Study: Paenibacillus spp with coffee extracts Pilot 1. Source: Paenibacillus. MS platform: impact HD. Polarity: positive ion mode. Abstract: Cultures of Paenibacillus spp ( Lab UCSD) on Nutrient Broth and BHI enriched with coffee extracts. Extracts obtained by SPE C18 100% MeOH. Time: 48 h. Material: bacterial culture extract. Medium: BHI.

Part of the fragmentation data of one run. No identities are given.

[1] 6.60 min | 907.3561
515.1910(10);907.3561(1000)

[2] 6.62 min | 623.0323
331.9423(157);351.9507(124);393.9637(258);413.9692(180);415.9655(139);455.9805(225);457.9766(91);475.9899(222);477.9832(373);540.0024(1000);541.0049(98);558.0166(315);620.4079(106);623.0329(785)

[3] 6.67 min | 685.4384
128.9216(12);163.9837(29);176.0426(15);186.9693(16);214.9447(22);228.9656(32);230.0921(13);243.1135(19);356.2127(16);519.2583(37);523.4715(30);545.4398(15);683.4349(14);685.4362(1000)

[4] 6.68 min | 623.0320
289.9299(76);331.9431(143);351.9497(114);393.9609(217);413.9708(169);415.9663(166);455.9812(229);475.9872(247);477.9867(385);540.0039(1000);541.0051(119);558.0136(342);620.4082(69);623.0322(836)

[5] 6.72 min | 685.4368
120.9320(9);163.9842(11);214.9527(9);228.9647(12);229.1345(11);243.1141(26);346.7746(8);371.3471(10);413.2695(10);519.2624(24);523.4700(17);615.5908(10);682.4620(8);685.4381(1000)

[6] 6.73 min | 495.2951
90.9416(43);155.0557(30);184.8650(55);301.1271(26);307.0962(27);357.1300(30);413.2586(42);415.2733(85);441.2056(40);493.2485(26);495.2943(1000)

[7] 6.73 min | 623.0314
331.9408(153);351.9497(139);353.9461(82);393.9608(263);413.9720(158);415.9652(179);455.9809(257);457.9796(67);475.9875(296);477.9843(379);540.0027(1000);541.0028(108);558.0112(363);623.0305(992)

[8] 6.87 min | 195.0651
83.0237(35);98.0236(45);109.0103(27);110.0383(233);111.0424(23);123.0113(114);138.0369(1000);151.0691(36);154.0436(34);178.0962(22);195.0647(275)

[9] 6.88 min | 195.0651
83.0222(58);98.0273(34);109.0072(64);110.0374(117);111.0236(39);123.0118(167);138.0365(1000);139.0378(28);151.0732(37);195.0654(388)

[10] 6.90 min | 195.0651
70.0243(39);83.0225(110);98.0249(53);109.0059(41);110.0385(200);123.0115(208);138.0375(1000);169.1078(42);195.0651(263)

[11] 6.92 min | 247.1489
83.0214(73);107.0258(62);124.0559(1000);125.0592(119);148.0598(217);154.0459(76);165.0880(95);166.0876(51)

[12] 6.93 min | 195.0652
69.0038(33);70.0254(33);83.0234(89);98.0266(36);109.0059(43);110.0378(295);123.0115(156);124.0826(58);138.0367(1000);151.0705(44);154.0462(48);182.0614(32);195.0640(229)

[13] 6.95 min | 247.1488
83.0217(28);86.0613(43);107.0280(76);124.0562(1000);125.0603(112);148.0583(253);149.0567(38);165.0879(76)

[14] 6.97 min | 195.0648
83.0248(45);98.0241(53);109.0058(85);110.0387(155);123.0105(181);138.0376(1000);139.0385(50);151.0998(35);195.0629(259)

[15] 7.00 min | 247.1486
83.0231(42);107.0275(180);120.0481(42);124.0562(1000);125.0575(29);148.0582(288);165.0859(53);189.0902(41)

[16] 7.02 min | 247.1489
107.0264(107);124.0558(1000);125.0596(84);148.0578(183);165.0899(91);189.0892(35)

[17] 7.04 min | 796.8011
186.9710(45);188.9468(40);214.9477(59);254.9596(40);467.3074(40);612.4023(43);782.0367(81);782.2879(138);782.5357(206);782.7873(54);783.0360(44);793.7902(73);794.0436(84);796.8001(1000)

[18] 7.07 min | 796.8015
438.2770(48);473.9732(40);583.3855(39);782.0352(73);782.2902(150);782.5394(164);782.7913(69);783.0395(72);783.5475(32);793.5447(42);793.7889(83);794.0382(48);794.9229(34);796.8004(1000)

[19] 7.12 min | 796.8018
473.9737(42);513.0068(27);641.9326(32);757.5211(29);782.0431(72);782.2895(128);782.5410(100);782.7921(114);783.0365(34);793.5430(44);793.7941(40);794.0517(53);794.2900(41);796.8019(1000)

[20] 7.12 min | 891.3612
214.9496(5);415.1359(51);416.1390(12);499.1984(11);500.2001(6);887.8358(5);891.3616(1000)

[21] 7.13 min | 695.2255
117.0597(75);172.9518(99);176.0402(60);186.0994(73);214.9451(164);228.9656(138);254.9653(210);268.9810(78);467.3002(66);519.2727(91);554.3508(62);693.3962(74);693.4460(61);695.2220(1000)

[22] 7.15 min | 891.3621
214.9451(5);383.2242(11);415.1367(51);416.1391(12);499.1952(9);782.7751(5);796.8041(7);858.8640(5);891.3605(1000)

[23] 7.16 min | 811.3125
796.5486(459);796.8039(662);797.0557(650);797.3017(440);797.5507(280);797.8102(114);807.5528(332);807.8099(522);808.0589(681);808.3065(433);808.5602(278);808.8120(159);809.0547(105);811.3102(1000)

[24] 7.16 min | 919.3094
254.9668(43);378.9693(44);438.2843(42);467.3088(67);467.8005(52);554.3674(67);796.8080(39);853.5649(43);899.6344(49);899.9636(40);900.2923(59);900.6516(39);902.6284(39);919.3099(1000)

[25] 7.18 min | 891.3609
158.9359(6);226.9325(7);254.9677(8);383.2173(7);415.1393(78);416.1346(16);499.1965(17);738.5453(7);811.5638(7);853.5791(6);860.5845(6);888.1140(6);889.5447(7);891.3624(1000)

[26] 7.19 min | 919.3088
117.0582(32);438.7867(37);467.3065(41);496.3202(29);554.3768(36);583.4017(28);621.4133(29);670.4515(41);728.4982(31);781.1892(36);855.3478(28);899.6262(30);900.2811(61);919.3099(1000)

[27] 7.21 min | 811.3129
796.5474(432);796.8031(951);797.0519(923);797.3062(693);797.5522(355);797.8066(185);807.5569(301);807.8085(838);808.0574(725);808.3069(371);808.5620(331);808.8120(230);809.4474(91);811.3129(1000)

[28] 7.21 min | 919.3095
186.1004(39);254.9633(40);496.3238(46);525.3462(59);525.8466(37);554.3715(78);583.3878(59);781.1956(59);796.5382(35);856.3482(31);881.1048(40);899.6134(45);899.9612(70);919.3104(1000)

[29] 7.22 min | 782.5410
214.9505(65);228.9649(76);254.9625(134);474.3072(74);583.4014(73);699.4717(74);768.2717(122);768.5228(90);779.0219(131);779.2836(170);779.5306(169);779.7802(111);780.3986(142);782.5383(1000)

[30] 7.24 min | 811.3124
796.5518(453);796.8011(886);797.0529(1000);797.3003(493);797.5533(351);797.8025(113);807.5530(258);807.8065(555);808.0574(730);808.3067(477);808.5565(150);808.8060(239);809.1552(85);811.3127(876)

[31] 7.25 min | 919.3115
438.2799(28);467.3056(35);496.8260(39);505.3390(31);583.3949(41);583.8947(28);587.5439(33);797.0548(32);816.5718(30);823.0610(29);877.5989(31);899.9460(46);903.3718(31);919.3099(1000)

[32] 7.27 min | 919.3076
117.0593(34);214.9498(38);351.2173(39);389.2368(33);467.3067(58);467.8106(48);496.8193(40);525.8569(39);781.2020(35);796.5667(44);796.8162(36);797.0515(75);899.9651(65);919.3113(1000)

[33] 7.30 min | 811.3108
796.5507(446);796.7993(1000);797.0500(840);797.3013(469);797.5554(170);797.8103(128);807.5636(253);807.8079(682);808.0590(731);808.3057(475);808.5613(213);808.8055(125);809.3287(84);811.3131(916)

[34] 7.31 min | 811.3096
796.5507(596);796.8024(961);797.0520(1000);797.3035(541);797.5510(321);797.8070(132);807.5552(298);807.8093(729);808.0592(719);808.3088(558);808.5573(325);808.8118(179);809.1403(90);811.3130(986)

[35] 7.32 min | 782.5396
214.9489(116);435.2758(152);612.4092(86);641.4309(85);765.0124(102);768.0280(86);768.2645(100);768.5222(118);779.0287(85);779.2812(212);779.5303(359);779.7763(109);780.3897(110);782.5431(1000)

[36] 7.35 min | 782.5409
228.9654(54);254.9642(57);438.2756(53);467.3001(64);583.3888(68);612.4162(70);768.2770(66);768.5288(53);779.0274(81);779.2699(142);779.5334(230);779.7795(115);780.3971(95);782.5353(1000)

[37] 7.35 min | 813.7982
782.2824(66);793.7853(54);796.5501(538);796.7988(886);797.0522(792);797.2982(625);797.5535(271);797.8042(134);810.8154(62);811.0623(564);811.3106(1000);811.5610(997);811.8106(742);812.0601(412)

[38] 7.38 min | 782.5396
116.1103(66);247.8098(64);695.2272(72);701.4370(70);709.7284(70);724.4934(72);735.5051(92);765.0150(64);779.0246(138);779.2827(153);779.5303(168);780.0328(76);780.4027(65);782.5383(1000)

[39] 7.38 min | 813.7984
782.2931(86);782.5406(79);796.5507(538);796.7994(740);797.0499(751);797.3015(409);797.5538(186);797.8085(123);810.7947(57);811.0601(459);811.3088(750);811.5616(1000);811.8118(674);812.0624(447)

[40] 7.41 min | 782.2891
116.1117(74);240.9476(98);254.9638(98);496.3249(88);709.7392(74);738.7552(73);746.2498(78);764.7741(81);768.2784(77);779.0219(125);779.2769(128);779.5322(231);780.3862(80);782.2903(1000)

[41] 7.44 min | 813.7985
782.0298(56);782.2939(113);782.7980(68);796.5458(515);796.7999(844);797.0496(693);797.2974(517);797.5506(328);797.8056(100);811.0594(392);811.3094(1000);811.5613(947);811.8130(707);812.0625(369)

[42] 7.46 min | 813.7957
782.2894(73);782.5400(91);796.5485(460);796.8013(672);797.0503(717);797.3024(504);797.5490(273);797.7997(113);798.0522(58);811.0583(550);811.3099(1000);811.5622(934);811.8121(659);812.0638(362)

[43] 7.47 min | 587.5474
104.9568(8);172.9548(5);176.0413(6);184.8676(6);519.2572(62);520.2606(27);587.5468(1000)

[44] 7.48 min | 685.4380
104.9584(8);172.9532(10);176.0419(7);186.9701(10);228.9636(14);240.9514(5);519.2609(16);685.4373(1000)

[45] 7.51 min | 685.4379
172.9536(7);184.8670(5);186.9713(6);214.9475(10);240.9512(8);268.9825(6);519.2639(14);520.2593(7);683.4268(7);685.4376(1000)

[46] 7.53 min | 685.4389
104.9587(9);137.0271(5);172.9547(9);209.9243(6);214.9473(8);228.9661(6);254.9649(6);519.2595(16);520.2625(7);685.4382(1000)

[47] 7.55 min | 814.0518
782.2920(86);782.5372(89);796.5505(546);796.8012(1000);797.0529(868);797.3030(467);797.5521(277);797.8011(109);811.0629(615);811.3107(961);811.5636(853);811.8124(717);812.0642(446);812.3130(218)

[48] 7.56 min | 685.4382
104.9586(9);172.9550(8);186.9736(5);214.9472(11);254.9649(6);519.2589(14);520.2564(9);683.4489(6);685.4384(1000)

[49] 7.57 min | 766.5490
102.0951(18);126.0258(24);138.0253(44);168.0408(33);172.9534(15);186.0525(21);299.2445(16);524.3163(226);525.3182(66);685.4334(46);686.4412(25);746.2659(17);764.5187(23);766.5476(1000)

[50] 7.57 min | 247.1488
107.0262(103);124.0558(1000);125.0583(76);148.0590(265);149.0630(55);165.0888(57)

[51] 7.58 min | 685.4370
104.9572(8);172.9545(8);186.9740(6);214.9428(5);228.9670(9);240.9485(5);519.2515(15);520.2686(6);685.4368(1000)

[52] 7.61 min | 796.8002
380.2321(25);473.9740(23);496.3221(22);525.3446(21);782.0380(51);782.2913(35);782.5411(107);782.7886(59);783.0364(31);793.7910(65);794.0418(47);794.2952(38);794.5450(23);796.8011(1000)

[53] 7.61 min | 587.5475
64.9369(10);90.9401(26);104.9575(25);176.0423(13);184.8676(10);186.9720(18);240.9489(7);254.9619(8);519.2565(170);520.2614(43);521.2633(14);584.3806(8);585.5325(10);587.5465(1000)

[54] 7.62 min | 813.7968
782.2943(70);782.5393(56);796.5483(470);796.7994(911);797.0502(845);797.3033(551);797.5536(327);797.8040(115);811.0610(548);811.3114(961);811.5613(1000);811.8124(617);811.9442(47);812.0586(400)

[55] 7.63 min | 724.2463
519.2541(30);685.4359(1000);686.4377(429);687.4427(84);706.2367(28);709.4833(45);709.7398(98);709.9866(88);710.2366(61);720.7362(56);720.9926(57);721.2463(43);721.4998(40);724.2454(152)

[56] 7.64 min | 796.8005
438.2847(27);512.6725(22);782.0368(45);782.2877(54);782.5383(94);782.7896(82);783.0406(38);793.2998(22);793.5391(41);793.7879(58);794.0468(41);794.2959(22);794.5424(34);796.7994(1000)

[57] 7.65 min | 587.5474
90.9405(10);104.9590(55);138.0293(10);172.9553(16);175.0096(11);186.9725(15);209.9245(11);214.9474(14);217.0616(11);519.2581(252);520.2610(84);521.2675(13);585.5310(18);587.5465(1000)

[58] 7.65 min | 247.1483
107.0259(133);124.0558(1000);125.0585(87);148.0592(170);162.9717(52);165.0923(79)

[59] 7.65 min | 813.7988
796.5483(449);796.8000(762);797.0494(758);797.3013(542);797.5482(285);797.8076(116);810.5544(66);810.8091(61);811.0594(541);811.3115(1000);811.5626(914);811.8152(574);812.0619(430);812.1456(54)

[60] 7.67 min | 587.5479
104.9585(38);172.9551(14);176.0410(12);273.1268(10);301.1986(11);519.2581(285);520.2607(92);521.2886(10);585.4894(10);585.5269(14);587.5483(1000)

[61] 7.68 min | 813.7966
793.7966(48);794.0409(55);796.5494(428);796.8009(801);797.0519(677);797.3018(405);797.5534(285);797.8043(104);811.0612(495);811.3120(1000);811.5621(861);811.7443(48);811.8128(615);812.0634(329)

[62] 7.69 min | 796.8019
493.3197(22);647.3653(22);779.5344(21);782.0402(53);782.2940(94);782.5420(71);782.7954(52);783.0445(34);793.5345(30);793.7922(64);794.0413(27);794.3037(26);794.5426(30);796.8001(1000)

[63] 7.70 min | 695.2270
104.9582(39);172.9571(48);175.0078(29);176.0400(55);186.9717(35);228.9628(36);240.9482(52);409.2585(48);438.2785(43);467.3008(37);525.3495(45);554.3734(29);693.4803(32);695.2253(1000)

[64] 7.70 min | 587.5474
64.9369(14);104.9593(37);107.9317(14);172.9557(27);176.0451(14);184.8671(20);186.9716(32);214.9484(29);252.8572(18);519.2587(318);520.2626(97);521.2649(21);585.5245(17);587.5478(1000)

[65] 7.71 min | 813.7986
782.2859(52);794.0436(53);796.5526(369);796.8018(867);797.0522(845);797.3022(511);797.5517(177);797.8080(146);798.0466(64);811.0613(569);811.3120(875);811.5624(1000);811.8128(607);812.0640(376)

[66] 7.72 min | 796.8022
612.4137(22);647.3615(31);757.5198(22);779.0280(21);782.0356(61);782.2894(70);782.5373(74);782.7916(49);783.0362(37);793.5399(50);793.7930(42);794.0398(54);794.2981(33);796.8015(1000)

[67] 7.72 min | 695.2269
104.9582(36);186.9717(60);214.9467(45);240.9565(26);254.9643(49);268.9857(26);409.2586(33);496.3289(33);554.8664(34);583.3868(30);612.4141(32);612.9350(30);679.4584(25);695.2270(1000)

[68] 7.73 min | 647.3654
64.9382(12);104.9584(30);172.9546(23);176.9874(9);184.8651(11);186.9702(20);211.9287(9);214.9465(17);254.9642(26);268.9794(10);608.4090(20);645.5400(10);647.3643(1000)

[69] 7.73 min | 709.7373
214.9487(61);240.9478(62);254.9670(70);551.3223(84);647.3625(66);663.4580(98);694.9743(248);695.2234(319);695.4769(287);695.7321(162);706.2315(111);706.4789(91);706.7340(61);709.7358(1000)

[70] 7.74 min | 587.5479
104.9600(25);166.9827(14);172.9521(18);176.0389(20);186.9727(43);209.9180(13);214.9468(24);254.9613(16);268.9819(16);519.2560(308);520.2580(139);585.4465(15);585.5361(24);587.5477(1000)

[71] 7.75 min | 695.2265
104.9596(44);172.9557(38);214.9467(66);228.9646(27);240.9474(35);254.9630(76);438.2884(34);467.3032(28);525.3535(29);526.3489(27);583.8958(31);629.3702(38);641.9293(28);695.2262(1000)

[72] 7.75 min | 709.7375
186.9744(51);240.9489(89);254.9697(77);495.2613(59);551.3292(81);607.3914(91);663.4578(67);694.9760(166);695.2233(260);695.4720(268);695.7301(133);695.9744(64);706.4877(142);709.7368(1000)

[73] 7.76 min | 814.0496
782.2922(59);793.7881(62);796.5497(498);796.8016(806);797.0530(752);797.3036(404);797.5541(278);797.8019(98);811.0601(590);811.3105(905);811.5627(1000);811.8134(669);812.0647(361);812.3120(197)

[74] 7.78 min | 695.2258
117.0612(38);214.9445(44);228.9648(47);240.9497(48);254.9691(43);467.3040(30);554.3671(62);583.9031(33);629.3649(40);670.4554(32);692.4766(30);693.3915(28);693.4850(41);695.2270(1000)

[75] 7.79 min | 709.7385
172.9559(55);551.3289(56);607.3925(91);608.3912(52);663.4512(80);694.9736(109);695.2212(301);695.4751(255);695.7288(92);695.9791(103);706.2299(125);706.4767(87);706.7361(80);709.7364(1000)

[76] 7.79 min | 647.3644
104.9593(100);172.9573(25);176.0409(43);186.9727(40);214.9460(40);226.9364(29);228.9630(28);244.1129(27);254.9670(37);563.3816(25);585.5359(27);608.4174(195);609.4222(63);647.3629(1000)

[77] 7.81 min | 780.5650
126.0247(19);138.0251(41);168.0397(17);186.0519(28);226.0522(22);524.3148(194);525.3205(43);538.3314(99);539.3358(24);724.2464(24);743.0178(17);746.5151(14);779.0330(42);780.5640(1000)

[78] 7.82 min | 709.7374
254.9633(71);607.3884(83);663.4520(79);694.9745(239);695.2244(316);695.4785(181);695.7330(122);695.9752(53);696.2322(52);706.2282(49);706.4793(73);706.7333(67);706.9888(59);709.7360(1000)

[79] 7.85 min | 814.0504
782.2833(58);782.5402(58);796.5513(482);796.8015(774);797.0544(666);797.3025(486);797.5543(269);797.8013(146);811.0604(499);811.3132(1000);811.5641(939);811.8156(652);812.0638(410);812.3111(217)

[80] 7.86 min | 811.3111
796.5519(505);796.8033(813);797.0507(906);797.3036(569);797.5546(283);797.8046(96);807.5529(253);807.8101(477);808.0593(530);808.3092(387);808.5573(197);808.8087(130);809.0601(75);811.3149(1000)

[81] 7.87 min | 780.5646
116.1111(19);138.0266(32);144.0384(16);168.0403(22);186.0529(22);204.0637(17);226.0478(23);524.3195(156);525.3193(49);538.3300(99);539.3287(34);723.9931(13);779.0283(24);780.5634(1000)

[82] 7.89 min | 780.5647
126.0247(26);138.0256(46);168.0413(23);204.0655(18);524.3161(169);525.3213(43);538.3307(118);539.3357(47);709.9851(15);724.2505(17);724.4984(17);735.5188(16);779.0314(44);780.5632(1000)

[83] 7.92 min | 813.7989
794.0414(54);796.5496(378);796.8004(746);797.0512(691);797.3032(429);797.5518(235);797.8057(126);810.5360(49);810.8071(51);811.0609(466);811.3129(896);811.5609(1000);811.8146(581);812.0654(291)

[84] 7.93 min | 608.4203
104.9578(56);172.9514(68);175.0088(23);176.9895(30);186.9753(41);214.9419(23);228.9626(46);240.9562(22);254.9673(28);605.3950(35);605.5214(30);606.5544(22);608.4202(1000)

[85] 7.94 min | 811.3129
796.5512(447);796.8001(813);797.0520(834);797.3012(483);797.5531(245);797.8075(90);807.5586(241);807.8087(467);808.0579(537);808.3095(267);808.5594(165);808.8069(147);809.0545(49);811.3120(1000)

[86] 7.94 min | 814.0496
796.5493(489);796.8030(795);797.0524(666);797.3033(440);797.5550(252);797.8037(138);798.0579(68);810.8033(69);811.0615(488);811.3127(882);811.5629(1000);811.8135(597);812.0645(402);812.3118(230)

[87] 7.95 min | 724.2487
519.2523(23);685.4379(1000);686.4414(428);687.4448(98);694.9790(23);709.4857(76);709.7363(97);709.9880(61);720.4944(26);720.7429(70);720.9953(69);721.2455(31);721.4936(28);724.2462(168)

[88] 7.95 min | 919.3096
240.9496(37);254.9657(61);438.7749(35);467.3034(38);525.3444(41);554.3628(37);780.5605(124);781.5723(51);796.5588(46);797.0538(55);797.3051(48);859.0833(32);917.3840(35);919.3080(1000)

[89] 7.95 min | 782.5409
254.9656(41);496.3270(28);524.3156(108);538.3300(38);539.3361(28);724.5012(30);768.0222(27);779.0246(35);779.2794(114);779.5329(92);779.7878(47);780.0344(44);780.5655(1000);782.5427(322)

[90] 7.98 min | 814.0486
782.2934(62);796.5513(487);796.8018(902);797.0511(758);797.3022(528);797.5528(277);797.8046(135);810.8139(60);811.0592(653);811.3108(1000);811.5636(974);811.8149(643);812.0634(449);812.3105(175)

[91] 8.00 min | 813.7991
793.7908(50);796.5493(525);796.7993(756);797.0519(841);797.3046(500);797.5507(288);797.8062(141);798.0544(51);810.8038(77);811.0622(546);811.3102(1000);811.5615(906);811.8118(701);812.0629(385)
